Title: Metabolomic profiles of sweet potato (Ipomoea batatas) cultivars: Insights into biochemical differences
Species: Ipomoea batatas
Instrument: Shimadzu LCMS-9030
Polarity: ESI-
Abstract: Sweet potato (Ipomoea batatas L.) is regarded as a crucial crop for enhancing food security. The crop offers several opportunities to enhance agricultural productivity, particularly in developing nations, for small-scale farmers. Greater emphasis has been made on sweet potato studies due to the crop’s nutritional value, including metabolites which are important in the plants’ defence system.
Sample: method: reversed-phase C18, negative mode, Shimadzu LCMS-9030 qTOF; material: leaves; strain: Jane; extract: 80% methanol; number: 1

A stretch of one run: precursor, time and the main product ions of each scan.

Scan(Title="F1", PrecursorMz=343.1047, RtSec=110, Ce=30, msms=[
    (165.0157, 100)
])

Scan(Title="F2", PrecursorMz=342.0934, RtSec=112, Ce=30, msms=[
    (124.4767, 100)
])

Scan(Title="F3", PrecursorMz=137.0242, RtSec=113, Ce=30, msms=[
    (108.0206, 100)
])

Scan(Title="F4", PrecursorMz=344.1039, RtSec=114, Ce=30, msms=[
    (234.7336, 100)
])

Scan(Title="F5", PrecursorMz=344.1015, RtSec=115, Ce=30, msms=[
    (136.0406, 100)
])

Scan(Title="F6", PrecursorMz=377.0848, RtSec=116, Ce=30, msms=[
    (135.0434, 100)
])

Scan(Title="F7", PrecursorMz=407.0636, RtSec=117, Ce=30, msms=[
    (241.0012, 100)
])

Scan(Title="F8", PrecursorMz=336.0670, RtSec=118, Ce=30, msms=[
    (136.0405, 100)
])

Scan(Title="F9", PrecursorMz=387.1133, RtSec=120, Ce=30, msms=[
    (135.0907, 100)
])

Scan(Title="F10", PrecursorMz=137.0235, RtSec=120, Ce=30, msms=[
    (136.0152, 100)
])

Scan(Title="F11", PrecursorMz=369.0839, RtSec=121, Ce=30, msms=[
    (207.0527, 100)
])

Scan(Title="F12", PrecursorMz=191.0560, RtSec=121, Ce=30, msms=[
    (101.4025, 100)
])

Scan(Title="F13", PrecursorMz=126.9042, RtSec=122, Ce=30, msms=[
    (126.9056, 100)
])

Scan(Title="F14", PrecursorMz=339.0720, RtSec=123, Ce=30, msms=[
    (177.0184, 100)
])

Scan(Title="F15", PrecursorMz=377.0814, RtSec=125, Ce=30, msms=[
    (211.5401, 87),
    (179.0360, 62),
    (135.0434, 100)
])

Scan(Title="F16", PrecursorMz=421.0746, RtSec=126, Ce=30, msms=[
    (375.0666, 30),
    (201.0164, 100),
    (179.0341, 52)
])

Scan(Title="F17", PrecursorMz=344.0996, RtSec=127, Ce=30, msms=[
    (136.0405, 100)
])

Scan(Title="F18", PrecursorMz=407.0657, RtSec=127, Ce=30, msms=[
    (327.0547, 16),
    (241.0031, 100)
])

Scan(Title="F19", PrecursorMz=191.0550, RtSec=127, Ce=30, msms=[
    (149.7312, 100)
])

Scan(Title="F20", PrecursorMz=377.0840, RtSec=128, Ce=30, msms=[
    (179.0348, 100),
    (161.0247, 45),
    (135.0453, 55)
])

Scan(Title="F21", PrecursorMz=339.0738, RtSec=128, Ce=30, msms=[
    (177.0193, 100)
])

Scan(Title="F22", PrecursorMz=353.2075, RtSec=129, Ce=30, msms=[
    (191.8827, 5),
    (191.0559, 49),
    (179.0345, 41),
    (173.0452, 62),
    (137.0249, 7),
    (135.0448, 100),
    (134.0368, 6),
    (133.0299, 4),
    (127.0396, 6),
    (111.0428, 4)
])

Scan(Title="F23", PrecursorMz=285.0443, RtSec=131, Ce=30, msms=[
    (119.0499, 100)
])

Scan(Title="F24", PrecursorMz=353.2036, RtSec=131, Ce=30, msms=[
    (191.0558, 63),
    (179.0352, 33),
    (173.0454, 68),
    (161.0260, 8),
    (135.0446, 100),
    (134.0387, 9),
    (111.0458, 5)
])

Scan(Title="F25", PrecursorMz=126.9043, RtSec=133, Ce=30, msms=[
    (126.9065, 100)
])

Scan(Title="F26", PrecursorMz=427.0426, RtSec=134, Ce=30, msms=[
    (391.0669, 100)
])

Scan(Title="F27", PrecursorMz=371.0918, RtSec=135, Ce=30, msms=[
    (209.0558, 100)
])

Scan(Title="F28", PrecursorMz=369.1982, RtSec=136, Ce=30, msms=[
    (207.0509, 100),
    (135.0454, 4),
    (129.0195, 6),
    (127.0387, 4),
    (109.0285, 4)
])

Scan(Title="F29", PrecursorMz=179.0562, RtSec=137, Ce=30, msms=[
    (149.7220, 100)
])

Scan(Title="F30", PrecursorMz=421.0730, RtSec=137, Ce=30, msms=[
    (201.0153, 100),
    (179.0359, 52)
])

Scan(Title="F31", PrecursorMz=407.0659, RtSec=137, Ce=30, msms=[
    (241.0014, 100)
])

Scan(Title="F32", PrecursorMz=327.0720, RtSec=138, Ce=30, msms=[
    (135.0417, 100)
])

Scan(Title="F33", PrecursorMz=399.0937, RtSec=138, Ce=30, msms=[
    (165.8102, 100)
])

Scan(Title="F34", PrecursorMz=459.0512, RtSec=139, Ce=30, msms=[
    (391.0666, 100)
])

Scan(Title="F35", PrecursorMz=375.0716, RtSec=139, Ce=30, msms=[
    (135.0451, 100)
])

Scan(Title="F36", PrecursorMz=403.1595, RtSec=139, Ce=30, msms=[
    (203.6039, 100)
])

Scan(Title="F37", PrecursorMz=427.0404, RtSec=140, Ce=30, msms=[
    (391.0627, 100),
    (207.0514, 90),
    (201.0152, 70)
])

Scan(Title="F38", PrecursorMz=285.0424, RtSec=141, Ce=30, msms=[
    (119.0490, 100)
])

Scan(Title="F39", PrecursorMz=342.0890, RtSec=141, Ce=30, msms=[
    (134.0476, 100)
])

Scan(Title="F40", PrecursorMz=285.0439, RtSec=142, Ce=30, msms=[
    (119.0490, 100)
])

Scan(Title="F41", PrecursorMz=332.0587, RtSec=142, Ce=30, msms=[
    (171.3391, 100)
])

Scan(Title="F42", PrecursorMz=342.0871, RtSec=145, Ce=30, msms=[
    (134.0471, 100)
])

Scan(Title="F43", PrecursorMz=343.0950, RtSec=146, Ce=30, msms=[
    (137.0622, 100),
    (135.0471, 87)
])

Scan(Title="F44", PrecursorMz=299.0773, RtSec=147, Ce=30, msms=[
    (137.0238, 100)
])

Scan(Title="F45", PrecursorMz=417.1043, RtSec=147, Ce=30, msms=[
    (152.0124, 100)
])

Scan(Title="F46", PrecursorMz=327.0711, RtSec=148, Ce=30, msms=[
    (135.0459, 100)
])

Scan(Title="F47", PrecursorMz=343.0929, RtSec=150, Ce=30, msms=[
    (135.0479, 100)
])

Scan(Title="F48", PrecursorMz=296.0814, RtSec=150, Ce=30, msms=[
    (134.0473, 100)
])

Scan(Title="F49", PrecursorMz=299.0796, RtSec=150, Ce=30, msms=[
    (126.9046, 100)
])

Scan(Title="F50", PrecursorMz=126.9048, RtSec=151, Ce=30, msms=[
    (126.9058, 100)
])

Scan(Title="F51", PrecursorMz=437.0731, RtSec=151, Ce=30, msms=[
    (391.0650, 100),
    (179.0336, 43)
])

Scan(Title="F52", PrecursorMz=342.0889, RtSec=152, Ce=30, msms=[
    (134.0461, 100)
])

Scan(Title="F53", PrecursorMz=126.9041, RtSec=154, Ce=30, msms=[
    (126.9044, 100)
])

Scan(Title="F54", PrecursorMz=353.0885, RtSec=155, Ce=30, msms=[
    (191.0545, 100)
])

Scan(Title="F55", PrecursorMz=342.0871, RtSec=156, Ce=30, msms=[
    (134.0477, 100)
])

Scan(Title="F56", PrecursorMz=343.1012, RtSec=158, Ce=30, msms=[
    (181.0511, 100)
])

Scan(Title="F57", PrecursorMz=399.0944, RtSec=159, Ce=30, msms=[
    (135.0447, 100)
])

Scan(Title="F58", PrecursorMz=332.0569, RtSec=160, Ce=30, msms=[
    (214.4796, 100)
])

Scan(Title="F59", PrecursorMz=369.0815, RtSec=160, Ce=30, msms=[
    (207.0516, 100)
])

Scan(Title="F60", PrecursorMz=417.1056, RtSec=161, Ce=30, msms=[
    (152.0114, 100)
])
